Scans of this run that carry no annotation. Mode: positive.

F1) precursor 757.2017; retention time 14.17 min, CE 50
MZ         abundance
---------------------
447.1872   61.5
447.9244   55.7
654.3658   100.0

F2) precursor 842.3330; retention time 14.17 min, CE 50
MZ         abundance
---------------------
831.4597   98.7
839.7906   100.0

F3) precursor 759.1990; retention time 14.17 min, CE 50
MZ         abundance
---------------------
693.3776   100.0

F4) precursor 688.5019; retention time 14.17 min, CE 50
MZ         abundance
---------------------
84.0809    95.3
110.0708   100.0
219.1044   54.9
258.9960   43.3

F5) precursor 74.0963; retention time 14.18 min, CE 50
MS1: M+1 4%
MZ         abundance
---------------------
46.0651    11.1
74.0964    100.0

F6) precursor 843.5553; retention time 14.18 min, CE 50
MZ         abundance
---------------------
417.4444   93.2
654.3590   100.0
790.4543   92.6

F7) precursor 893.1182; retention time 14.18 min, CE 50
MZ         abundance
---------------------
767.4540   100.0
768.4141   81.3

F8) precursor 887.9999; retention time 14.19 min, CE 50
MZ         abundance
---------------------
110.0713   100.0
370.9555   52.2
677.3980   48.0
755.6172   56.9

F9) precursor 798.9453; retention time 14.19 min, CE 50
MZ         abundance
---------------------
546.2704   100.0

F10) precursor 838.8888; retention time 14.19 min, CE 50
MZ         abundance
---------------------
110.0721   100.0
120.0814   73.8
176.8114   48.5
228.4155   61.5

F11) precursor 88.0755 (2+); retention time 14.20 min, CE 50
MZ         abundance
---------------------
40.8226    7.7
43.0179    22.0
43.0542    13.2
48.7280    8.4
50.0942    9.4
50.4552    7.7
70.0651    49.6
88.0756    100.0
102.9028   8.4

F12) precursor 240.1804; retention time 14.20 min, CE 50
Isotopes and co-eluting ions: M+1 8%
MZ         abundance
---------------------
69.9617    94.0
113.0109   100.0
146.9028   80.1
151.9754   83.1

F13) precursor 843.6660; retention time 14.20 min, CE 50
MZ         abundance
---------------------
691.6909   100.0

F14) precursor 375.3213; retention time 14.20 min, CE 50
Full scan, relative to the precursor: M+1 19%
MZ         abundance
---------------------
53.1053    55.3
78.7574    68.5
126.4729   63.7
132.0033   64.6
187.7578   73.1
195.7603   55.6
228.4248   100.0

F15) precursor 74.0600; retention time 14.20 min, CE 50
MZ         abundance
---------------------
46.0651    100.0
74.0602    4.7

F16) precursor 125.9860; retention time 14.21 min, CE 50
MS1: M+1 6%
MZ         abundance
---------------------
57.1868    63.1
59.6635    55.0
84.9598    81.3
98.2625    54.6
108.0449   100.0

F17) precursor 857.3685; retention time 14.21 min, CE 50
MZ         abundance
---------------------
404.7063   83.7
541.9207   93.7
547.7720   89.0
571.9573   93.6
586.7945   87.0
602.7516   100.0
606.7922   84.3
610.2118   91.9
611.6158   81.3
635.0795   93.2
694.5522   96.3
726.6599   85.5
745.0606   86.8
797.6459   92.0

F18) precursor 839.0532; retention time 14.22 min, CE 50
MZ         abundance
---------------------
110.0712   100.0
120.0806   39.3
129.1017   33.7
296.1615   34.2

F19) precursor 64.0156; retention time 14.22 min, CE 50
MZ         abundance
---------------------
46.4400    91.0
49.3703    98.7
56.6848    82.1
62.0521    100.0

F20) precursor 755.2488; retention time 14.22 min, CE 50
MZ         abundance
---------------------
134.1776   84.0
290.1308   95.3
331.1200   98.4
387.1959   100.0
585.1990   99.4

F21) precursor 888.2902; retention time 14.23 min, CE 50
MZ         abundance
---------------------
110.0712   100.0
120.0808   38.4
182.8379   41.1
440.0890   37.4
572.0076   45.9

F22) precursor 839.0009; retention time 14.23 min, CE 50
MZ         abundance
---------------------
110.0716   100.0
120.0810   49.6
380.9858   34.3
394.6783   34.5
417.2346   39.6
427.1496   34.2
803.8828   35.8

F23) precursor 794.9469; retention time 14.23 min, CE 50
MZ         abundance
---------------------
110.0716   100.0
115.1347   91.6
122.8505   77.8
145.9768   94.8
156.8071   86.7
163.1656   76.1
378.4076   82.8
534.6386   88.1
697.5974   89.6
734.1617   83.8

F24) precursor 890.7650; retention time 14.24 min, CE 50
MZ         abundance
---------------------
467.1894   28.4
524.2470   33.0
538.2253   29.1
553.3109   37.0
621.3447   31.1
637.3409   33.3
654.3582   100.0
655.3632   41.8
656.3689   34.3
749.4406   30.6
767.4462   78.2
768.4489   35.8
772.4284   37.1
813.4201   28.4
820.4875   36.5
863.4438   25.6
866.5020   38.1
890.7726   41.8

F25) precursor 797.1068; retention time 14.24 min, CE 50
MZ         abundance
---------------------
479.2673   33.0
497.2136   48.5
553.3112   49.5
585.3414   44.9
595.3329   41.4
654.3576   99.6
655.3623   49.9
698.3492   39.1
767.4466   100.0
768.4310   40.7
772.9292   35.1
794.7955   42.1

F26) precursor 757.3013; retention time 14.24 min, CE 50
MZ         abundance
---------------------
576.5791   92.4
743.4254   100.0

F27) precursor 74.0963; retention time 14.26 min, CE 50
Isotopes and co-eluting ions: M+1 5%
MZ         abundance
---------------------
46.0651    10.4
74.0964    100.0

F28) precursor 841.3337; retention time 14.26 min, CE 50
MZ         abundance
---------------------
466.2703   25.2
467.1868   27.6
524.2539   35.7
553.3090   35.2
582.2868   24.6
610.3081   29.3
637.3185   29.2
654.3567   93.2
656.3757   23.8
749.4407   32.0
767.4457   96.9
768.4467   58.6
795.4385   24.2
813.4099   37.1
820.4844   32.1
831.4581   31.8
837.0240   22.6
841.3322   100.0

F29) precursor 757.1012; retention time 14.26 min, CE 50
MZ         abundance
---------------------
686.8068   100.0

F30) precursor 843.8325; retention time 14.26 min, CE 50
MZ         abundance
---------------------
994.0104   100.0
2976.7476  96.0
3398.0388  89.3
4123.5093  95.0

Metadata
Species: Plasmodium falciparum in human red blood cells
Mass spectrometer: Thermo Orbitrap Exploris 240
Treatment: vehicle (DMSO)
Time: 8 h
Strain: PfD7-GFP
Material: red blood cells
Health: infected
Run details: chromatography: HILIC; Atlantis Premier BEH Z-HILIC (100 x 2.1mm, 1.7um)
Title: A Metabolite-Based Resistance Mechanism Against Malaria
